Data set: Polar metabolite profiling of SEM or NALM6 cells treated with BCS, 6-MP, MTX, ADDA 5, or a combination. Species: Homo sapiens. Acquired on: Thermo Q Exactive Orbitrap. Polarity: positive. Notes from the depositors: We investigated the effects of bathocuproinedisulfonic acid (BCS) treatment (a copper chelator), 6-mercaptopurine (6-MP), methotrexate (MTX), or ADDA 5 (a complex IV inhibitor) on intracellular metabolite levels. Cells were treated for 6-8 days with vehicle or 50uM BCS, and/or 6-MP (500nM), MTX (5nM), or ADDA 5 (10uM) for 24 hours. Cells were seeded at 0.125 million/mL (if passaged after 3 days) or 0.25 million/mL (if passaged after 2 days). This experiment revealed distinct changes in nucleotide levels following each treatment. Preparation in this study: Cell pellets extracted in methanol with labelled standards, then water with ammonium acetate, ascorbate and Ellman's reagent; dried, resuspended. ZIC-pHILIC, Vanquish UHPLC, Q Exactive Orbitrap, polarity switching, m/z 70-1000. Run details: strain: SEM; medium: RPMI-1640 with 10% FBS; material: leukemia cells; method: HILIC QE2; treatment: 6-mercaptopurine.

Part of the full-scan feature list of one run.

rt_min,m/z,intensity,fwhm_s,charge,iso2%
11.45,365.070,5.0e5,15,-,-
11.45,360.113,3.2e5,13,-,-
11.45,202.035,2.8e5,18,-,-
11.45,262.056,1.5e5,40,-,-
11.45,477.099,1.4e5,47,-,-
11.50,252.993,2.4e5,30,-,-
11.52,242.642,1.0e6,16,2,-
11.52,189.051,8.5e5,36,-,-
11.52,343.054,2.6e5,12,-,-
11.52,350.156,2.6e5,12,-,-
11.52,287.087,2.5e5,15,-,-
11.52,631.170,1.6e5,9,-,-
11.52,355.098,1.5e5,37,-,-
11.55,147.029,9.1e5,40,-,-
11.55,361.087,4.1e5,22,-,-
11.55,495.110,3.4e5,36,1,-
11.55,162.040,2.8e5,62,-,-
11.55,246.001,2.5e5,25,-,-
11.55,404.025,2.4e5,18,-,-
11.55,183.040,2.0e5,31,-,-
11.55,484.276,1.5e5,13,-,-
11.57,230.027,1.1e6,27,1,-
11.57,231.061,6.8e5,39,-,-
11.57,129.018,3.2e5,42,-,-
11.57,470.114,3.1e5,58,-,-
11.57,576.131,1.5e5,33,-,-
11.60,432.076,1.3e5,31,-,-
11.62,451.119,1.0e6,18,1,-
11.62,181.009,4.1e5,30,-,-
11.62,645.130,1.7e5,15,-,-
11.62,410.092,1.6e5,22,-,-
11.65,251.027,2.1e5,15,-,-
11.65,513.120,1.9e5,39,-,-
11.70,434.092,2.4e5,21,-,-
11.70,474.085,2.0e5,24,-,-
11.70,437.104,1.9e5,24,-,-
11.72,275.051,2.4e5,13,-,-
11.72,469.130,2.3e5,19,-,-
11.75,260.040,1.3e6,13,1,-
11.75,346.088,1.2e6,16,1,-
11.75,336.092,2.8e5,21,-,-
11.75,274.067,1.6e5,13,-,-
11.77,386.080,4.7e5,13,-,-
11.77,302.098,4.6e5,15,-,-
11.77,740.009,2.6e5,13,1,-
11.77,537.038,2.6e5,28,-,-
11.77,301.066,2.6e5,16,-,-
11.77,706.225,2.5e5,25,-,-
11.77,618.073,2.4e5,52,-,-
11.77,267.118,2.2e5,27,-,-
11.77,174.998,2.2e5,21,-,-
11.77,405.075,2.0e5,19,-,-
11.77,268.066,1.8e5,25,-,-
11.77,706.368,1.8e5,25,-,-
11.77,211.019,1.4e5,18,-,-
11.77,457.072,1.3e5,24,-,-
11.80,383.093,6.3e5,37,1,-
11.80,320.108,5.2e5,15,-,-
11.80,598.000,3.7e5,22,1,-
11.80,233.027,2.5e5,13,-,-
11.80,705.938,1.4e5,19,-,-
11.82,338.071,5.1e5,27,-,-
11.82,618.198,2.3e5,12,-,-
11.82,209.056,1.4e5,13,-,-
11.82,238.038,1.3e5,9,-,-
11.85,240.050,6.3e5,13,-,-
11.85,220.093,5.4e5,15,-,-
11.85,172.024,3.1e5,37,-,-
11.85,323.046,3.0e5,10,-,-
11.85,613.158,2.7e5,16,-,-
11.85,269.038,1.8e5,19,-,-
11.85,124.024,1.6e5,12,-,-
11.87,244.045,8.4e5,13,1,-
11.87,443.051,5.8e5,12,1,-
11.87,165.051,3.3e5,13,-,-
11.87,465.034,2.5e5,13,-,-
11.87,617.822,2.2e5,49,2,-
11.87,226.035,2.2e5,13,-,-
11.89,195.025,9.2e5,15,1,16
11.89,348.056,6.2e5,28,-,-
11.89,289.066,3.6e5,25,-,-
11.89,82.014,2.9e5,15,-,-
11.89,125.038,2.8e5,15,-,-
11.89,211.035,1.7e5,16,-,-
11.89,156.991,1.7e5,12,-,-
11.92,216.087,1.0e6,12,-,-
11.92,277.103,1.0e6,6,-,-
11.92,231.097,9.8e5,6,-,-
11.92,164.067,8.5e5,16,1,16
11.92,184.108,7.5e5,97,1,-
11.92,296.097,7.2e5,9,-,-
11.92,176.103,7.2e5,82,-,-
11.92,249.108,7.0e5,6,-,-
11.92,443.094,4.2e5,7,-,-
11.92,213.087,3.8e5,6,-,-
11.92,259.092,2.6e5,10,-,-
11.92,617.948,2.6e5,34,-,-
11.92,203.103,2.2e5,6,-,-
11.92,201.087,2.0e5,10,-,-
11.92,236.051,1.9e5,12,-,-
11.92,706.081,1.8e5,25,-,-
11.92,115.039,1.8e5,40,-,-
11.92,199.108,1.7e5,78,-,-
11.92,171.077,1.3e5,16,-,-
11.94,619.165,5.6e5,13,1,-
11.94,262.050,5.3e5,105,-,-
11.94,164.103,3.9e5,28,-,-
11.94,253.103,3.9e5,52,-,-
11.94,265.066,3.4e5,16,-,-
11.94,506.078,2.4e5,18,-,-
11.94,203.150,1.5e5,16,-,-
11.94,617.697,1.4e5,31,-,-
11.97,124.041,2.0e5,16,-,-
11.97,590.089,1.5e5,15,-,-
11.99,388.048,6.1e5,18,1,-
11.99,344.059,2.4e5,40,-,-
12.02,144.066,9.0e5,39,1,-
12.02,467.114,2.3e5,60,-,-
12.04,126.055,1.0e6,37,-,-
12.04,245.077,2.4e5,15,-,-
12.07,190.119,4.2e5,49,-,-
12.07,263.087,3.4e5,18,-,-
12.09,603.142,1.9e5,19,-,-
12.12,249.072,2.5e5,15,-,-
12.14,614.128,1.5e5,24,-,-
12.14,364.051,1.4e5,21,-,-
12.17,319.066,4.5e5,110,1,-
12.17,523.972,3.3e5,20,1,-
12.17,716.982,2.3e5,17,1,-
12.17,442.072,2.1e5,13,-,-
12.19,506.959,4.2e5,35,-,-
12.19,475.083,3.5e5,45,-,-
12.19,444.031,3.5e5,41,-,-
12.19,97.029,2.0e5,24,-,-
12.19,990.916,1.3e5,15,-,-
12.22,547.972,1.2e6,17,1,17
12.22,528.941,1.6e5,18,-,-
12.22,524.956,1.4e5,15,-,-
12.24,613.125,5.2e5,24,-,-
12.24,320.108,3.3e5,15,-,-
12.27,386.081,2.3e5,17,-,-
12.27,417.970,2.2e5,17,-,-
12.29,320.061,8.9e5,15,1,-
12.29,384.077,5.2e5,35,1,-
12.32,176.995,3.4e5,15,-,-
12.32,310.008,2.4e5,15,-,-
12.32,245.040,2.0e5,15,-,-
12.32,389.032,1.3e5,18,-,-
12.34,337.135,2.9e5,26,-,-
12.34,292.982,2.6e5,14,-,-
12.34,305.061,1.9e5,14,-,-
12.34,314.964,1.7e5,15,-,-
12.37,356.082,1.5e5,20,-,-
12.39,337.076,2.6e5,105,-,-
12.39,215.016,2.4e5,15,-,-
12.39,396.077,2.0e5,36,-,-
12.42,606.084,1.8e5,14,-,-
12.42,345.056,1.6e5,20,-,-
12.42,507.055,1.3e5,20,-,-
12.47,362.082,1.0e6,14,1,-
12.47,387.013,1.6e5,15,-,-
12.47,322.992,1.5e5,26,-,-
12.50,153.023,5.5e5,14,-,-
12.50,365.031,5.1e5,14,1,-
12.50,621.443,1.8e5,26,-,-
12.52,505.960,7.4e5,17,-,-
12.52,461.104,4.5e5,18,1,-
12.52,710.363,2.2e5,51,-,-
12.55,546.988,1.7e5,17,-,-
12.55,621.192,1.4e5,30,2,-
12.55,507.962,1.2e5,20,-,-
12.57,621.318,1.8e5,33,-,-
12.57,507.110,1.7e5,39,-,-
12.60,266.051,1.5e5,14,-,-
12.62,361.040,6.6e5,18,1,-
12.62,378.066,2.2e5,33,-,-
12.62,398.092,1.7e5,84,-,-
12.62,271.006,1.3e5,15,-,-
12.65,710.220,3.5e5,48,-,-
12.65,383.022,3.2e5,18,1,-
12.65,335.072,1.6e5,15,-,-
12.65,249.024,1.3e5,14,-,-
12.67,306.093,1.2e6,12,1,-
12.67,263.087,5.6e5,12,1,-
12.67,709.934,4.4e5,42,-,-
12.67,402.024,4.4e5,15,-,-
12.67,710.077,4.1e5,60,-,-
12.67,827.922,2.1e5,29,-,-
12.70,328.075,6.6e5,14,1,-
12.70,168.034,5.8e5,15,-,-
12.70,248.040,2.8e5,14,-,-
12.70,828.090,2.5e5,30,-,-
12.70,993.707,1.4e5,59,-,-
12.72,425.043,2.0e5,14,-,-
12.72,993.506,1.7e5,39,-,-
12.72,306.045,1.5e5,29,-,-
12.75,403.061,3.9e5,14,1,-
12.75,828.256,2.6e5,21,-,-
12.75,392.082,1.7e5,20,-,-
12.75,493.094,1.7e5,53,-,-
